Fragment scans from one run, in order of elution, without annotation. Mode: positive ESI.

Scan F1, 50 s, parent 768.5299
184.082 1.00
627.546 0.71
726.523 0.50
667.447 0.15
709.446 0.15
626.540 0.09
543.447 0.06
625.545 0.06
146.985 0.04
185.084 0.04
766.212 0.04
86.100 0.02
162.952 0.02
339.299 0.02
341.316 0.02
361.288 0.02
585.514 0.02
71.076 0.01
83.085 0.01
150.859 0.01
158.971 0.01
166.073 0.01
186.086 0.01
202.832 0.01
308.303 0.01
340.301 0.01
342.316 0.01
351.343 0.01

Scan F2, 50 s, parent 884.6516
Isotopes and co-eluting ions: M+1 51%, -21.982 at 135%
884.645 1.00
184.080 0.31
860.662 0.12
881.892 0.01
86.093 0.01
185.075 0.01
186.087 0.01
405.284 0.01
786.617 0.01
825.578 0.01
867.586 0.01

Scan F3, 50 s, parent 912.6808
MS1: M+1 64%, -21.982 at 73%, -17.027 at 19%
884.657 1.00
912.681 0.60
184.080 0.40
185.078 0.03
701.555 0.03
893.974 0.03
86.098 0.02
198.866 0.02
250.065 0.02
254.209 0.02
262.071 0.02
325.094 0.02
328.386 0.02
349.210 0.02
385.291 0.02
409.909 0.02
431.124 0.02
523.787 0.02
574.197 0.02
622.045 0.02
721.626 0.02
726.500 0.02
786.641 0.02
825.513 0.02
832.627 0.02
834.246 0.02
867.552 0.02
881.846 0.02

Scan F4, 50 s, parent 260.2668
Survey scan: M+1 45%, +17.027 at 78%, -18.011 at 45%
260.268 1.00
106.091 0.25
51.916 0.13
57.073 0.13
70.066 0.13
86.100 0.13
88.085 0.13
102.060 0.13
146.078 0.13
177.913 0.13
181.221 0.13
182.824 0.13
188.225 0.13
242.253 0.13
182.024 0.11
183.120 0.11
183.857 0.11
192.836 0.11
194.844 0.11
195.834 0.11
196.962 0.11
197.138 0.11
198.146 0.11
199.205 0.11
202.032 0.11
204.961 0.11
206.154 0.11
208.029 0.11

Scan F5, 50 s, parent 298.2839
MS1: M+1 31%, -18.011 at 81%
280.277 1.00
69.070 0.80
67.055 0.60
81.072 0.60
83.084 0.60
95.088 0.60
250.268 0.60
55.058 0.40
56.055 0.40
70.066 0.40
79.055 0.40
82.069 0.40
91.058 0.40
93.078 0.40
121.110 0.40
136.068 0.40
262.265 0.40
41.042 0.20
44.051 0.20
53.041 0.20
60.054 0.20
68.052 0.20
72.049 0.20
86.059 0.20
87.044 0.20
94.069 0.20
96.082 0.20
97.065 0.20

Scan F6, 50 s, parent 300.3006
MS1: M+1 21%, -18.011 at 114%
282.288 1.00
264.276 0.79
56.051 0.67
69.071 0.63
83.088 0.51
252.279 0.45
95.087 0.39
67.056 0.39
81.071 0.36
70.066 0.32
55.057 0.26
57.073 0.26
71.089 0.24
93.072 0.22
79.057 0.18
107.086 0.18
109.101 0.18
82.064 0.13
85.104 0.13
86.063 0.13
97.105 0.13
121.105 0.13
123.116 0.13
43.057 0.09
58.031 0.09
65.037 0.09
68.052 0.09
89.059 0.09

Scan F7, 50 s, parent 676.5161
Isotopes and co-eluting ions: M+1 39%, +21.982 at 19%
184.078 1.00
676.522 0.34
282.293 0.19
535.485 0.14
86.058 0.06
89.060 0.06
102.851 0.06
252.286 0.06
82.070 0.03
95.086 0.03
96.065 0.03
97.055 0.03
107.961 0.03
123.121 0.03
259.310 0.03
264.287 0.03
274.981 0.03
339.418 0.03
350.982 0.03
419.343 0.03
448.298 0.03
521.490 0.03
609.296 0.03
660.025 0.03
674.334 0.03
466.326 0.02
468.139 0.02
470.874 0.02

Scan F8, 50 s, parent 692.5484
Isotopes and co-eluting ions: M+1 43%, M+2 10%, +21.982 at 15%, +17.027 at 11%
184.078 1.00
692.557 0.43
86.097 0.02
125.002 0.01
185.078 0.01
676.537 0.01

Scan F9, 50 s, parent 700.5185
184.082 1.00
692.561 0.61
700.513 0.19
517.441 0.04
559.485 0.04
86.098 0.02
125.004 0.02
135.079 0.02
137.928 0.02
185.126 0.02
305.357 0.02
361.699 0.02
374.773 0.02
427.338 0.02
468.291 0.02
483.392 0.02
515.617 0.02
549.495 0.02
551.519 0.02
591.231 0.02
633.330 0.02
641.441 0.02
690.406 0.02
697.351 0.02
490.295 0.02
491.054 0.02
491.677 0.02
493.515 0.02

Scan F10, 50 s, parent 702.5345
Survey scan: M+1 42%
184.080 1.00
702.534 0.54
561.505 0.03

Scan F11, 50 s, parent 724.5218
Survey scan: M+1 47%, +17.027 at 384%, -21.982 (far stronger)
184.080 1.00
702.542 0.94
724.517 0.27
125.004 0.09
561.515 0.09
665.441 0.09
361.293 0.06
473.311 0.06
583.492 0.06
86.072 0.03
185.086 0.03
187.072 0.03
323.196 0.03
364.275 0.03
402.916 0.03
427.231 0.03
519.467 0.03
539.620 0.03
553.237 0.03
560.699 0.03
569.938 0.03
577.833 0.03
700.357 0.03
700.513 0.03
717.957 0.03
475.315 0.03
475.968 0.03
476.333 0.03

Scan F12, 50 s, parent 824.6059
184.078 1.00
774.637 0.87
806.596 0.15
185.086 0.11
765.523 0.11
715.470 0.08
792.493 0.08
807.551 0.08
60.084 0.04
71.074 0.04
78.954 0.04
155.069 0.04
166.020 0.04
278.861 0.04
300.791 0.04
385.266 0.04
438.108 0.04
478.031 0.04
522.036 0.04
591.453 0.04
700.174 0.04
726.500 0.04
748.414 0.04
774.430 0.04
789.497 0.04
792.596 0.04
822.052 0.04
583.238 0.03

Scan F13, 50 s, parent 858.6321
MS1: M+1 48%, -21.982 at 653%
858.630 1.00
184.078 0.47
824.645 0.18
262.065 0.05
86.097 0.03
121.076 0.03
185.080 0.03
799.523 0.03
806.596 0.03
111.925 0.02
182.922 0.02
186.080 0.02
385.291 0.02
431.083 0.02
506.237 0.02
509.721 0.02
551.915 0.02
555.156 0.02
558.901 0.02
624.315 0.02
628.807 0.02
633.457 0.02
648.425 0.02
687.352 0.02
773.261 0.02
777.292 0.02
778.538 0.02
814.555 0.02

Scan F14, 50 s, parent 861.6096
184.080 1.00
858.634 0.30
185.082 0.11
262.055 0.04
799.555 0.04
858.989 0.04
80.044 0.02
115.082 0.02
263.066 0.02
434.169 0.02
456.055 0.02
552.282 0.02
598.401 0.02
599.213 0.02
614.605 0.02
618.402 0.02
764.777 0.02
781.572 0.02
802.542 0.02
804.594 0.02
843.555 0.02
855.964 0.02
574.046 0.02
574.339 0.02
574.999 0.02
575.306 0.02
581.386 0.02
584.491 0.02

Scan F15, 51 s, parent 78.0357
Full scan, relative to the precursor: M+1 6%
52.020 1.00
47.972 0.21
48.990 0.21
50.015 0.21
51.028 0.21
53.002 0.21
53.918 0.21
55.964 0.21
58.042 0.21
58.909 0.21
64.265 0.21
64.443 0.21
64.670 0.21
65.429 0.21
65.787 0.21
65.952 0.21
66.366 0.21
67.244 0.21
67.634 0.21
67.960 0.21
68.434 0.21
70.741 0.21
71.053 0.21
71.296 0.21
71.499 0.21
73.082 0.21
73.502 0.21
74.745 0.21

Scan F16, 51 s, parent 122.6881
80.052 1.00
78.037 0.33
53.040 0.13
96.046 0.02
106.032 0.01

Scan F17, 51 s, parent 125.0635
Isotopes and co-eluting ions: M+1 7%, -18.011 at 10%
80.052 1.00
78.037 0.33
123.060 0.13
53.039 0.10
81.055 0.05
125.064 0.03
106.032 0.02
82.059 0.02
96.047 0.02
79.042 0.02
51.026 0.01

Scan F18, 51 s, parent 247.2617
123.057 1.00
80.051 0.36
108.047 0.27
136.066 0.27
79.039 0.18
82.061 0.18
106.035 0.18
107.092 0.18
124.064 0.18
125.078 0.18
169.085 0.18
185.065 0.18
186.082 0.18
213.073 0.18
44.048 0.09
53.044 0.09
56.051 0.09
70.066 0.09
71.046 0.09
78.038 0.09
81.051 0.09
87.027 0.09
88.084 0.09
89.080 0.09
130.071 0.09
158.060 0.09
161.074 0.09
167.065 0.09

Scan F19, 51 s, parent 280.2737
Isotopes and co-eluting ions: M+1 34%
149.026 1.00
150.030 0.76
57.071 0.20
202.056 0.20
58.073 0.08
67.057 0.08
101.061 0.08
121.034 0.08
123.069 0.08
201.056 0.08
247.253 0.08
262.194 0.08
43.012 0.04
45.939 0.04
59.050 0.04
69.073 0.04
79.042 0.04
81.074 0.04
96.082 0.04
125.071 0.04
133.062 0.04
136.063 0.04
168.043 0.04
173.020 0.04
215.916 0.04
178.198 0.03
179.079 0.03
180.216 0.03

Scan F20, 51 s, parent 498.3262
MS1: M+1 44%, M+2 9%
376.274 1.00
123.058 0.14
302.194 0.03
68.055 0.02
104.858 0.02
149.019 0.02
150.037 0.02
155.819 0.02
202.056 0.02
227.048 0.02
247.793 0.02
273.066 0.02
280.106 0.02
293.208 0.02
306.921 0.02
358.241 0.02
379.029 0.02
397.426 0.02
455.737 0.02
458.532 0.02
486.394 0.02
332.971 0.01
336.800 0.01
337.071 0.01
347.840 0.01
381.869 0.01
383.934 0.01
384.331 0.01

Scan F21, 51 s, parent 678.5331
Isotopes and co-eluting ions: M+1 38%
184.078 1.00
678.534 0.36
376.279 0.03
86.096 0.02

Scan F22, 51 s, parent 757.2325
184.080 1.00
678.534 0.10
185.084 0.09
125.004 0.03
86.097 0.02
186.080 0.01
755.238 0.01

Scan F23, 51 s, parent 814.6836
757.596 1.00
184.080 0.59
673.535 0.09
756.579 0.09
185.090 0.07
299.209 0.04
520.643 0.04
755.528 0.04
796.569 0.04
86.085 0.02
125.007 0.02
134.179 0.02
161.069 0.02
174.102 0.02
177.950 0.02
186.080 0.02
213.924 0.02
301.791 0.02
312.701 0.02
385.290 0.02
466.031 0.02
467.003 0.02
494.336 0.02
514.354 0.02
572.390 0.02
624.684 0.02
631.485 0.02
697.499 0.02

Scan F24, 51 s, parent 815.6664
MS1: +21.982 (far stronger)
815.662 1.00
184.078 0.47
674.564 0.09
129.064 0.04
178.994 0.04
185.075 0.04
191.873 0.04
193.002 0.04
312.903 0.04
411.449 0.04
435.432 0.04
533.721 0.04
622.904 0.04
623.837 0.04
631.185 0.04
638.053 0.04
673.553 0.04
692.542 0.04
702.281 0.04
707.658 0.04
731.197 0.04
735.578 0.04
747.630 0.04
755.481 0.04
756.563 0.04
772.812 0.04
796.549 0.04
515.394 0.04

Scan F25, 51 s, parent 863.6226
184.076 1.00
185.080 0.16
815.638 0.05
86.099 0.03
125.002 0.03
448.199 0.03
758.590 0.03
808.589 0.03
861.020 0.03

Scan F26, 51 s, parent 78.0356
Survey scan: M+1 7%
50.017 1.00
52.021 1.00
51.013 0.50
59.026 0.50
78.039 0.50
41.002 0.43
41.935 0.43
43.054 0.43
45.046 0.43
47.039 0.43
56.939 0.43
60.190 0.43
60.604 0.43
60.826 0.43
61.704 0.43
62.131 0.43
63.303 0.43
63.831 0.43
64.026 0.43
64.436 0.43
64.626 0.43
64.809 0.43
66.517 0.43
68.643 0.43
70.515 0.43
70.679 0.43
70.976 0.43
71.909 0.43

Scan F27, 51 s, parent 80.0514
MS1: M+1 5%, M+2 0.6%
80.049 1.00
53.040 0.36
51.024 0.03
78.037 0.03
42.002 0.02
44.031 0.02
45.915 0.02
46.028 0.02
47.053 0.02
50.016 0.02
53.968 0.02
56.080 0.02
59.015 0.02
59.944 0.02
60.950 0.02
65.040 0.02
70.896 0.02
75.084 0.02
76.897 0.02

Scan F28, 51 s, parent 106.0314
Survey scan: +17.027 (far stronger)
42.036 1.00
78.035 1.00
80.056 1.00
41.042 0.50
57.073 0.50
60.045 0.50
68.048 0.50
91.052 0.50
100.878 0.50
45.034 0.43
52.016 0.43
52.952 0.43
55.954 0.43
60.891 0.43
62.044 0.43
64.018 0.43
65.037 0.43
77.039 0.43
78.898 0.43
81.053 0.43
94.036 0.43
99.876 0.43
101.972 0.43

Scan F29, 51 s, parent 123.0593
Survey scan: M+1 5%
80.052 1.00
78.037 0.44
123.058 0.19
53.040 0.17
96.046 0.03
106.032 0.02
79.043 0.01
51.024 0.01

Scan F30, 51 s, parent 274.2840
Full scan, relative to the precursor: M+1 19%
274.284 1.00
80.052 0.64
88.077 0.30
78.037 0.22
256.273 0.15
106.090 0.13
70.066 0.13
123.060 0.10
102.092 0.07
53.040 0.06
57.071 0.05
71.087 0.03
230.253 0.03
43.056 0.02
44.051 0.02
52.020 0.02
96.047 0.01
212.250 0.01
41.040 0.01
85.103 0.01
51.022 0.01

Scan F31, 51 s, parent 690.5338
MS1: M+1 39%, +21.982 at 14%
274.287 1.00
184.078 0.55
690.532 0.21
549.508 0.20
256.268 0.17
106.088 0.09
70.067 0.08
88.076 0.07
102.097 0.04
230.251 0.03
57.075 0.01
71.087 0.01
85.103 0.01
166.067 0.01
547.507 0.01
548.517 0.01

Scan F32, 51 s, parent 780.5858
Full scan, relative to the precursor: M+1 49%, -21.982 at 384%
780.586 1.00
184.080 0.70
86.099 0.01
721.509 0.01

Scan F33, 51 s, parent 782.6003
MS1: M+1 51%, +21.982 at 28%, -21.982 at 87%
782.602 1.00
184.080 0.56
780.590 0.17
185.080 0.01
186.082 0.01

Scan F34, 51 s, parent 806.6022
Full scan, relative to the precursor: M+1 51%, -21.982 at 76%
806.600 1.00
184.080 0.56
782.602 0.20
86.097 0.01

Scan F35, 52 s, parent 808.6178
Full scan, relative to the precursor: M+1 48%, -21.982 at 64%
808.617 1.00
184.080 0.49
806.608 0.09
185.082 0.01

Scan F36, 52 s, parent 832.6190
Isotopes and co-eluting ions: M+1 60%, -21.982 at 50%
832.619 1.00
184.080 0.47
808.629 0.28

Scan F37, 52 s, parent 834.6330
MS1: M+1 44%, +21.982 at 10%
834.631 1.00
184.078 0.42
832.619 0.20
185.084 0.01
186.078 0.01

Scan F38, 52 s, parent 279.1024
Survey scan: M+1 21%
149.028 1.00
201.052 0.16
57.072 0.09
121.032 0.02
59.052 0.01
65.043 0.01
102.038 0.01
132.050 0.01
150.124 0.01
222.788 0.01
224.809 0.01
225.011 0.01
225.239 0.01
226.769 0.01
227.165 0.01
229.895 0.01

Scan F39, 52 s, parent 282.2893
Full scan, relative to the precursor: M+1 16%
149.028 1.00
69.069 0.35
279.109 0.35
282.288 0.35
57.072 0.28
67.057 0.28
95.087 0.28
264.285 0.28
56.050 0.21
82.066 0.21
201.048 0.21
71.089 0.14
83.087 0.14
93.072 0.14
97.066 0.14
121.032 0.14
252.284 0.14
43.055 0.07
55.052 0.07
59.050 0.07
68.883 0.07
79.053 0.07
81.077 0.07
87.047 0.07
96.079 0.07
99.068 0.07
109.104 0.07
110.100 0.07

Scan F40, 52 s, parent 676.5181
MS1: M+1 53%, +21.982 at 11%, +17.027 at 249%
184.078 1.00
676.518 0.48
535.505 0.10
86.099 0.05
104.107 0.05
81.074 0.02
121.086 0.02
172.007 0.02
204.776 0.02
264.276 0.02
346.209 0.02
357.443 0.02
442.354 0.02
466.323 0.02
468.319 0.02
509.099 0.02
538.964 0.02
587.259 0.02
671.315 0.02
412.713 0.02
415.851 0.02
450.926 0.02
462.561 0.02
463.244 0.02
463.465 0.02
468.568 0.02
470.365 0.02
470.898 0.02

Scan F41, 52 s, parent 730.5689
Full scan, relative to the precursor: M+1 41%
730.570 1.00
184.080 0.99

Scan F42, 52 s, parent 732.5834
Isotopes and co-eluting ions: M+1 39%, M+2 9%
184.080 1.00
732.585 0.86
730.570 0.08

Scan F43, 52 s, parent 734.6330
732.581 1.00
184.080 0.79
185.082 0.08
186.084 0.04

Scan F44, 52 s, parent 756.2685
184.078 1.00
734.591 0.27
185.084 0.04
86.101 0.02
186.084 0.01

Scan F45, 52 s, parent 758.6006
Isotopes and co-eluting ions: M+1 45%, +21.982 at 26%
758.602 1.00
184.080 0.69
756.586 0.02
86.098 0.01

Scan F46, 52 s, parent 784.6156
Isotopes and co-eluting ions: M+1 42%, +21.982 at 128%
784.620 1.00
758.602 0.70
184.080 0.68
185.078 0.02
86.097 0.02
125.002 0.01

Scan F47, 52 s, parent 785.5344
184.080 1.00
185.082 0.12
663.481 0.04
123.055 0.03
86.099 0.02
186.080 0.02
607.424 0.02
104.111 0.01
125.004 0.01
730.555 0.01
783.191 0.01

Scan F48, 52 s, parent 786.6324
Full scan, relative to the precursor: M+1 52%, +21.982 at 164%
786.629 1.00
184.078 0.47
185.088 0.01
664.480 0.01
186.084 0.01
86.099 0.01

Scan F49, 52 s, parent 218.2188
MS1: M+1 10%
88.084 1.00
57.071 0.75
70.068 0.75
218.220 0.75
43.062 0.50
106.094 0.50
145.081 0.50
41.042 0.25
55.056 0.25
71.089 0.25
102.097 0.25
144.084 0.25
174.202 0.25
200.208 0.25
40.910 0.21
44.050 0.21
45.034 0.21
57.912 0.21
60.046 0.21
63.017 0.21
64.940 0.21
143.122 0.21
146.871 0.21
149.818 0.21
154.132 0.21
158.031 0.21
159.072 0.21
160.921 0.21

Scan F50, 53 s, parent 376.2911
302.197 1.00
293.201 0.52
292.220 0.43
57.070 0.34
209.137 0.26
275.188 0.26
358.262 0.26
218.144 0.17
54.906 0.09
70.076 0.09
173.046 0.09
195.790 0.09
219.108 0.09
343.242 0.09
352.067 0.09
355.917 0.09
237.088 0.07
238.260 0.07
246.851 0.07
251.151 0.07
252.844 0.07
255.816 0.07
257.227 0.07
265.197 0.07
269.783 0.07
270.044 0.07
271.853 0.07
272.913 0.07

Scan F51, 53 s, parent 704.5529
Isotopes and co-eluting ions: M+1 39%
184.080 1.00
704.554 0.59

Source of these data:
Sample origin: Homo sapiens
Acquired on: ABI Sciex 6600 TripleTOF
Preparation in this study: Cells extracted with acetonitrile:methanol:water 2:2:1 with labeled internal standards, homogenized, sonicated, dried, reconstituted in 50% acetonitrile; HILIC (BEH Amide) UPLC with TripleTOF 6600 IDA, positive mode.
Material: breast cancer cells
Genotype: YEATS8 knockdown
Strain: MCF-7
Sample: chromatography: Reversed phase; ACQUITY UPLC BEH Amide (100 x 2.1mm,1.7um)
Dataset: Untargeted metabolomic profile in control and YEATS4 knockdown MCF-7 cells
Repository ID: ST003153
